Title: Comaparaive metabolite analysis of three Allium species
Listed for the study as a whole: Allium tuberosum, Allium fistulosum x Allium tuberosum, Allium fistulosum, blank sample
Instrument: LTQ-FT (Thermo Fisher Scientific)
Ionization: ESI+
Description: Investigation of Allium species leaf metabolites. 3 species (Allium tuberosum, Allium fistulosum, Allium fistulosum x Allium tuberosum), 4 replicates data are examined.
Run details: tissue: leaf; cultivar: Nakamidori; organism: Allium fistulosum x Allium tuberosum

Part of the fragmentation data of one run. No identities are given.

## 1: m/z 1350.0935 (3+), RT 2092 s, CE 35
strong (>30%): 1642.352
medium (5-30%): 651.989 765.064 1132.835 1476.254 1476.886 1699.050
weak (<5%): 489.020 1095.131 1698.428

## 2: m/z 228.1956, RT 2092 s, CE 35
strong (>30%): 175.156 193.228 211.166
weak (<5%): 95.098 97.068 133.119 135.177 147.105 149.092 151.119

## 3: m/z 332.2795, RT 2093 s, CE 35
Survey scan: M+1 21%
strong (>30%): 314.195
medium (5-30%): 296.313
weak (<5%): 268.256

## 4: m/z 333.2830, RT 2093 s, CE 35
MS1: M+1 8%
strong (>30%): 315.241
medium (5-30%): 314.327
weak (<5%): 269.289 296.295

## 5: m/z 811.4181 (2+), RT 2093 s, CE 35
strong (>30%): 679.822 680.535 736.369 737.047
medium (5-30%): 666.058 722.572 787.814 788.417 801.807 1164.571

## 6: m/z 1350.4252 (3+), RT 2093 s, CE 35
strong (>30%): 1642.484
medium (5-30%): 651.909 1403.424 1476.651 1641.812
weak (<5%): 489.101 765.067 1095.292 1698.654 1699.390

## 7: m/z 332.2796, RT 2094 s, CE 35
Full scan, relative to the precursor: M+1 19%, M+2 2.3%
strong (>30%): 314.228
medium (5-30%): 296.219
weak (<5%): 268.337

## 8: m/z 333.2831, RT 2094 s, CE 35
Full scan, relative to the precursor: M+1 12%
strong (>30%): 315.219
medium (5-30%): 269.307 297.218 314.382
weak (<5%): 296.249

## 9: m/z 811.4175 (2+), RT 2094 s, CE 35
strong (>30%): 680.103 736.637
medium (5-30%): 666.052 680.964 722.607 737.519 788.109 1065.517 1164.572 1165.552

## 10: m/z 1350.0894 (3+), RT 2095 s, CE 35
strong (>30%): 1642.339
medium (5-30%): 652.093 765.112 1198.902 1403.115 1476.924 1698.600
weak (<5%): 1095.184 1132.898 1476.213

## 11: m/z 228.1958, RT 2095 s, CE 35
strong (>30%): 175.195 193.124 211.152
weak (<5%): 95.087 119.090 129.135 133.090 151.136

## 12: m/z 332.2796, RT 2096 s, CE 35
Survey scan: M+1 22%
strong (>30%): 314.235
medium (5-30%): 268.344 296.257

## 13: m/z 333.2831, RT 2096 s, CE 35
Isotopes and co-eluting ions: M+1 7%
strong (>30%): 315.221
medium (5-30%): 269.311 297.362 314.325
weak (<5%): 268.305 296.261

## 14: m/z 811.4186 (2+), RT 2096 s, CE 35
strong (>30%): 680.121 736.354 737.101 788.070
medium (5-30%): 666.089 681.086 722.629 793.623 1164.547 1165.604

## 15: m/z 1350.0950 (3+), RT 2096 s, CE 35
strong (>30%): 1641.839 1642.509
medium (5-30%): 652.045 765.172 1132.996 1403.151 1476.515 1698.748
weak (<5%): 488.913 1187.026

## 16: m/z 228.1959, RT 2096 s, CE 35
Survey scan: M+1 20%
strong (>30%): 175.134 193.145 210.204 211.166
weak (<5%): 95.106 109.109 111.109 119.155 127.146 133.041

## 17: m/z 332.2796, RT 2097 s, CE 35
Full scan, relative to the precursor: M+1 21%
strong (>30%): 314.295
medium (5-30%): 268.310 296.206

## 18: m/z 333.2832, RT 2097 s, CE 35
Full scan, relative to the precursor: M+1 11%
strong (>30%): 314.355 315.240
medium (5-30%): 269.317 296.282 297.296
weak (<5%): 268.238

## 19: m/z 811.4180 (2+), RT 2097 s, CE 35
strong (>30%): 736.607
medium (5-30%): 666.076 679.801 680.525 722.597 737.557 788.133 793.245 1164.569 1165.522

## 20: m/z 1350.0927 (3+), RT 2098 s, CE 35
strong (>30%): 1642.374
medium (5-30%): 652.047 765.032 1403.235 1476.570 1698.722
weak (<5%): 489.003 1477.540 1593.653 1643.646

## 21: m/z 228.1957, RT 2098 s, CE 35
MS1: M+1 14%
strong (>30%): 175.122 193.129 210.194 211.150
medium (5-30%): 95.101
weak (<5%): 111.080 129.016 133.134 137.020 151.129

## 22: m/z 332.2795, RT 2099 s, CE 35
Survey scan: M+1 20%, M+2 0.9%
strong (>30%): 314.159
medium (5-30%): 268.227 296.290

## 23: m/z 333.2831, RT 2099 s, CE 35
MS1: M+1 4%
strong (>30%): 315.310
medium (5-30%): 269.294 296.341 297.228 314.352
weak (<5%): 252.231 268.222

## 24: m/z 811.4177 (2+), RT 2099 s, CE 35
strong (>30%): 680.122 736.616
medium (5-30%): 666.101 681.082 722.696 737.486 788.137 1065.436 1164.560 1165.624

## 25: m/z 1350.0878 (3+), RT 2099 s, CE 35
strong (>30%): 1592.973 1642.241
medium (5-30%): 578.292 869.518 1113.685 1402.422 1581.901 1633.433 1980.310
weak (<5%): 461.767

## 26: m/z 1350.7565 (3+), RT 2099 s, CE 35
strong (>30%): 1642.348 1642.957
medium (5-30%): 652.008 765.094 1133.008 1403.085 1476.622 1477.285 1641.726 1699.480

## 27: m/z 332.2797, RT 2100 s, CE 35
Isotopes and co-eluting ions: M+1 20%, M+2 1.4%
strong (>30%): 314.200
medium (5-30%): 296.350

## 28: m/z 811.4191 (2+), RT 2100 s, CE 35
strong (>30%): 679.848 736.571
medium (5-30%): 666.117 680.562 722.639 737.495 788.089 1065.503 1164.547 1165.566

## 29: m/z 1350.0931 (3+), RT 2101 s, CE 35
strong (>30%): 1642.424
medium (5-30%): 652.202 765.107 1132.809 1476.512 1641.659
weak (<5%): 488.963 1403.058 1477.305 1698.975

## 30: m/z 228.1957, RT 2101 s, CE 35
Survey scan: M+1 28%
strong (>30%): 175.203 193.130 210.220 211.175
weak (<5%): 95.124 111.025 151.105

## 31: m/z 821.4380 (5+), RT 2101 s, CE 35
strong (>30%): 713.697 749.143 756.152 1061.677 1062.560 1145.259 1146.146
medium (5-30%): 661.029 850.571 988.447

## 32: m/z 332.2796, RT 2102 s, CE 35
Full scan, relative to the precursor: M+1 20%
strong (>30%): 296.245 314.206
medium (5-30%): 268.168

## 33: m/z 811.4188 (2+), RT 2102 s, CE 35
strong (>30%): 680.077 736.569
medium (5-30%): 665.940 680.960 722.676 737.512 788.027 793.416 1164.549 1165.583

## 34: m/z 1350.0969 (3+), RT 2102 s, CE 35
strong (>30%): 1641.921 1642.521
medium (5-30%): 651.995 765.107 1095.339 1132.797 1198.800 1476.549 1698.477 1699.218

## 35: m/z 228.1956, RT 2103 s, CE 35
strong (>30%): 175.157 193.090 210.204 211.152
weak (<5%): 95.052 97.127 147.174 151.152 186.956

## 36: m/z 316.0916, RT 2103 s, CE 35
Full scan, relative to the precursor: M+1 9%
strong (>30%): 243.256 268.185 279.161 297.208 298.320
medium (5-30%): 214.174 242.293 267.255 269.248 280.256

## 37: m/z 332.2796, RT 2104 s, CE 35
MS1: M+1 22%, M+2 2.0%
strong (>30%): 296.235 314.257
medium (5-30%): 268.321
weak (<5%): 251.324

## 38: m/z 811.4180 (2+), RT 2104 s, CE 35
strong (>30%): 736.581
medium (5-30%): 666.089 679.798 680.546 723.091 737.548 788.061 1065.419 1164.542 1165.611

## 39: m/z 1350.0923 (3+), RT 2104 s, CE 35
strong (>30%): 1642.542
medium (5-30%): 652.109 765.115 1132.955 1403.097 1476.750 1641.752 1698.760
weak (<5%): 1095.036 1643.657

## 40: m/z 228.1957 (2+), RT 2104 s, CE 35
strong (>30%): 175.141 193.138 210.176 211.123
weak (<5%): 95.167 97.087 109.193 133.153 147.218 151.197

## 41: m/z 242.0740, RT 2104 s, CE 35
strong (>30%): 88.097 102.138 116.085
medium (5-30%): 158.066 176.174 186.227 200.192 200.989 203.986 224.058

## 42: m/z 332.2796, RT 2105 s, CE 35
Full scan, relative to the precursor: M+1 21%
strong (>30%): 296.341 314.238
medium (5-30%): 268.289
weak (<5%): 251.252

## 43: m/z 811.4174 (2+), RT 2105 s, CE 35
strong (>30%): 679.800 680.504 736.307 737.022 788.167
medium (5-30%): 666.061 723.047 1065.479 1164.598 1165.557

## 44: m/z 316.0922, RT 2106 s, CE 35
strong (>30%): 243.296 268.203 279.197 297.306
medium (5-30%): 226.202 242.187 269.263 280.231 296.688 298.251

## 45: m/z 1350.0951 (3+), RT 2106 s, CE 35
strong (>30%): 1402.599 1613.832 1642.318
medium (5-30%): 488.887 863.235 1476.297
weak (<5%): 1921.298

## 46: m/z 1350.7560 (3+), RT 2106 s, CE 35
strong (>30%): 1642.236 1642.938
medium (5-30%): 652.034 653.090 765.163 1198.977 1403.032 1476.963 1698.686 1699.288

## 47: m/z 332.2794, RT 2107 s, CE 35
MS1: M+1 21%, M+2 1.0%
strong (>30%): 296.297 314.192
medium (5-30%): 268.269
weak (<5%): 251.238

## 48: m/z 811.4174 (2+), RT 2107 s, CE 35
strong (>30%): 680.072 736.607
medium (5-30%): 666.085 681.039 737.547 788.113 793.273 1065.478 1164.563 1165.561

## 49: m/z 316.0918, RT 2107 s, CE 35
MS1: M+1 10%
strong (>30%): 243.263 268.065 297.173 298.319
medium (5-30%): 252.310 260.946 269.065 280.240 286.204 288.246

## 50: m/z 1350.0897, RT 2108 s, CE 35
strong (>30%): 1132.956
medium (5-30%): 1166.061 1169.866 1228.491

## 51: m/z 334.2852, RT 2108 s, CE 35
strong (>30%): 298.223 316.170
medium (5-30%): 296.273 314.239
weak (<5%): 253.245 268.291

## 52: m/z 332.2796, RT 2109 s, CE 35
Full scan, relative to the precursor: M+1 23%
strong (>30%): 296.213 314.186
medium (5-30%): 268.307

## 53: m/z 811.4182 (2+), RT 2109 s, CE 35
strong (>30%): 680.045 736.312 737.033 788.096
medium (5-30%): 666.135 681.012 722.620 801.653 1164.554 1165.539

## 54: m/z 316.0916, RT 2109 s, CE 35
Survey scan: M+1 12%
strong (>30%): 268.270 297.266 298.365
medium (5-30%): 162.172 212.222 250.287 261.059 273.170 279.336 280.314

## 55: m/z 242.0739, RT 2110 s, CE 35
strong (>30%): 130.095 200.085 200.928 203.968 221.131 224.114
medium (5-30%): 144.191 158.132 205.967 225.242

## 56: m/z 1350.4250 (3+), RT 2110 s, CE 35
strong (>30%): 1642.220 1642.851
medium (5-30%): 652.020 765.096 1095.283 1133.041 1199.254 1476.683 1477.436 1698.924

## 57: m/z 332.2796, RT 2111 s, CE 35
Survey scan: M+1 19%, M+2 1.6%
strong (>30%): 296.300 314.171
medium (5-30%): 268.184
weak (<5%): 251.330

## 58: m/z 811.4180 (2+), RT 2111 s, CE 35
strong (>30%): 680.032 736.608
medium (5-30%): 666.011 680.974 723.127 737.514 787.795 788.573 1164.581 1165.556

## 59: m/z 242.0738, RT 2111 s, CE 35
strong (>30%): 102.137 116.066 201.127 224.213
medium (5-30%): 96.903 204.001 206.112 214.244 221.135 234.278

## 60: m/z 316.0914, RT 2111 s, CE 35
strong (>30%): 260.942 280.100 297.266 298.366
medium (5-30%): 203.209 268.281 272.884 287.232 288.095 300.227

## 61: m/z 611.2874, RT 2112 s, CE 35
strong (>30%): 397.276 398.233 448.221 449.261 578.206
medium (5-30%): 195.128 366.216 399.185 437.237 450.256

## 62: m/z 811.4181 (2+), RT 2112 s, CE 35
strong (>30%): 736.588
medium (5-30%): 666.020 679.818 680.509 722.586 737.604 788.078 1065.473 1164.567 1165.518

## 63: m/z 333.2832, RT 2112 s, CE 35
strong (>30%): 315.213
medium (5-30%): 269.254 314.386
weak (<5%): 252.264 268.282 287.233

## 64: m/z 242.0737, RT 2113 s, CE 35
strong (>30%): 88.069 115.991 201.059 224.090
medium (5-30%): 184.176 200.186 203.996 212.118 220.114 225.089

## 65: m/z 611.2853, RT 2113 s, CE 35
strong (>30%): 397.197 398.222 448.220 449.199
medium (5-30%): 195.070 366.223 399.227 437.179 450.210 578.293

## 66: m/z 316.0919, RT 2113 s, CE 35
strong (>30%): 280.347 297.272 298.372
medium (5-30%): 185.012 251.001 256.244 261.014 268.155 274.977 279.198

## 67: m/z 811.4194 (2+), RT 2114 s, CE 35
strong (>30%): 680.078 736.573
medium (5-30%): 666.063 680.945 722.331 723.096 737.581 788.082 1164.533 1165.571

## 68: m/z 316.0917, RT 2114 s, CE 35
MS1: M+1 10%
strong (>30%): 297.311
medium (5-30%): 242.144 250.285 261.125 268.190 273.041 274.866 283.299 288.030 308.356

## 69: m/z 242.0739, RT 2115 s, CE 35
strong (>30%): 196.013 201.014 203.989 205.977 220.865 224.102 225.113 234.176
medium (5-30%): 180.136 233.110

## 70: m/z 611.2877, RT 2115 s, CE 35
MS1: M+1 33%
strong (>30%): 397.261 398.284 448.242 449.266 578.194
medium (5-30%): 195.081 366.249 399.231 437.197 450.246

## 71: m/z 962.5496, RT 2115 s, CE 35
strong (>30%): 817.441 846.403 879.459 917.007
medium (5-30%): 360.032 473.142 572.152 834.410 836.451 917.653

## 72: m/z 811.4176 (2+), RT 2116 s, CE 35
strong (>30%): 679.789 680.399 736.317 736.918 737.573
medium (5-30%): 722.626 787.791 788.426 1164.555 1165.542

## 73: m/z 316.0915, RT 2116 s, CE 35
strong (>30%): 297.264 298.363
medium (5-30%): 131.013 177.175 212.184 213.124 260.972 267.950 269.290 272.943

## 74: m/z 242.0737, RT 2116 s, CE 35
strong (>30%): 88.106 201.007 204.013 206.107 214.220 216.902 221.014 223.947
medium (5-30%): 169.127 218.972

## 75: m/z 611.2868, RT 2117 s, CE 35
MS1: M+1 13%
strong (>30%): 397.260 398.240 448.188 449.191
medium (5-30%): 195.082 366.218 399.233 437.129 450.234 578.234

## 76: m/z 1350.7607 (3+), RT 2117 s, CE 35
strong (>30%): 1642.776
medium (5-30%): 652.026 765.089 1133.163 1403.390 1477.163 1641.963 1699.053
weak (<5%): 653.103 1199.169

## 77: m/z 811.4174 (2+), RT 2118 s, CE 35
strong (>30%): 680.126 736.624
medium (5-30%): 665.758 681.041 722.639 737.531 788.060 1065.481 1164.557 1165.581

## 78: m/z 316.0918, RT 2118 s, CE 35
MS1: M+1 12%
strong (>30%): 280.241 297.345 298.300
medium (5-30%): 212.207 249.889 260.901 271.998 274.788 288.091 299.828

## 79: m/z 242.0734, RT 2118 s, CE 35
strong (>30%): 201.046 221.027 224.062
medium (5-30%): 116.073 204.017 214.020 223.089 224.982 225.985 232.987

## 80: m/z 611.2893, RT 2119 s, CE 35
strong (>30%): 397.357 398.287 448.248 449.255 578.163
medium (5-30%): 195.056 366.236 399.301 437.158 450.255

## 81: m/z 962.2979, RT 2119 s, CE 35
strong (>30%): 846.298 879.432 917.117
medium (5-30%): 360.062 473.019 572.095 783.731 817.474 836.205 941.796

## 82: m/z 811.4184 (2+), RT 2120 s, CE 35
strong (>30%): 680.078 736.598
medium (5-30%): 666.589 722.340 723.115 737.460 787.839 788.619 1164.551 1165.554

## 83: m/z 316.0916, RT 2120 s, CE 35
strong (>30%): 280.316 297.299 298.330
medium (5-30%): 260.838 272.959 279.206 288.315 299.760 300.800 307.777

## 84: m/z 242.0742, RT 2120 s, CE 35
strong (>30%): 201.075 204.043 206.113 224.092 233.140
medium (5-30%): 71.078 130.171 196.102 198.926 221.019

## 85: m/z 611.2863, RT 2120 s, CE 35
strong (>30%): 397.280 398.238 448.271 449.227 578.245
medium (5-30%): 195.045 366.227 399.297 437.209 450.192

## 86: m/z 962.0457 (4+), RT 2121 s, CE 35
strong (>30%): 879.255 916.776 1037.338 1091.686 1118.535 1124.758
medium (5-30%): 572.007 846.320 941.821 1003.531

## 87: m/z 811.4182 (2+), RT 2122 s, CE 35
strong (>30%): 680.524 736.562
medium (5-30%): 666.063 679.845 723.070 737.496 788.092 793.274 1164.517 1165.512

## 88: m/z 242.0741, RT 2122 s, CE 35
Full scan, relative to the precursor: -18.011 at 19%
strong (>30%): 201.088 203.929 205.050 205.918 224.219
medium (5-30%): 167.862 183.190 196.086 221.018 232.808

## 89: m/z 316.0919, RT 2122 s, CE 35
strong (>30%): 297.160 298.214
medium (5-30%): 227.251 261.094 271.218 279.118 280.200 288.141 288.768 307.019

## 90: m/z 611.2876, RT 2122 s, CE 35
strong (>30%): 397.268 398.275 448.227 449.269 578.194
medium (5-30%): 195.076 366.237 399.262 437.180 450.358

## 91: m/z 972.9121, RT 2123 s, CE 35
strong (>30%): 595.366 601.469 639.044 646.030 707.232 756.033 901.717 939.512 949.569 954.105

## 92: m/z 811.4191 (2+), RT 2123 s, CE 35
strong (>30%): 736.576
medium (5-30%): 666.055 679.819 680.501 722.639 737.482 788.108 1065.440 1164.519 1165.560

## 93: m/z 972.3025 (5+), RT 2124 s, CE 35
strong (>30%): 595.410 949.211 1113.184 1132.630 1168.188 1296.289 1296.894 1369.502 1370.602 1463.000

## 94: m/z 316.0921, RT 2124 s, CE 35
strong (>30%): 261.018 297.159
medium (5-30%): 262.261 268.334 273.243 274.701 279.246 288.976 297.911 300.203

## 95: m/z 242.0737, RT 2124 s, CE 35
strong (>30%): 130.053 200.192 200.967 224.186 225.198
medium (5-30%): 204.054 206.083 214.184 220.033 232.979

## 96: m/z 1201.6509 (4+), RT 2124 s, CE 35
strong (>30%): 654.678 688.687 878.219 911.148 1096.623 1123.322 1153.656 1183.250 1235.588 1575.950

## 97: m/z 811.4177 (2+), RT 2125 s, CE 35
strong (>30%): 680.074 736.384 737.043
medium (5-30%): 666.107 722.630 787.831 788.645 793.626 1164.549 1165.520

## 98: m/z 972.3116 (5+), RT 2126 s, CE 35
strong (>30%): 707.330 1108.452 1112.848 1132.247 1168.248 1296.076 1296.738 1369.998 1462.984 1463.811

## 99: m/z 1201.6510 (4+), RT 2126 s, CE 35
strong (>30%): 1036.464 1111.131 1119.820 1141.228 1188.293 1263.832 1389.749 1430.097 1460.118 1489.649

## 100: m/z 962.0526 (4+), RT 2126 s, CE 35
strong (>30%): 879.227 916.981 941.389 1091.713 1124.497 1125.101 1255.318
medium (5-30%): 572.226 942.006 1037.316
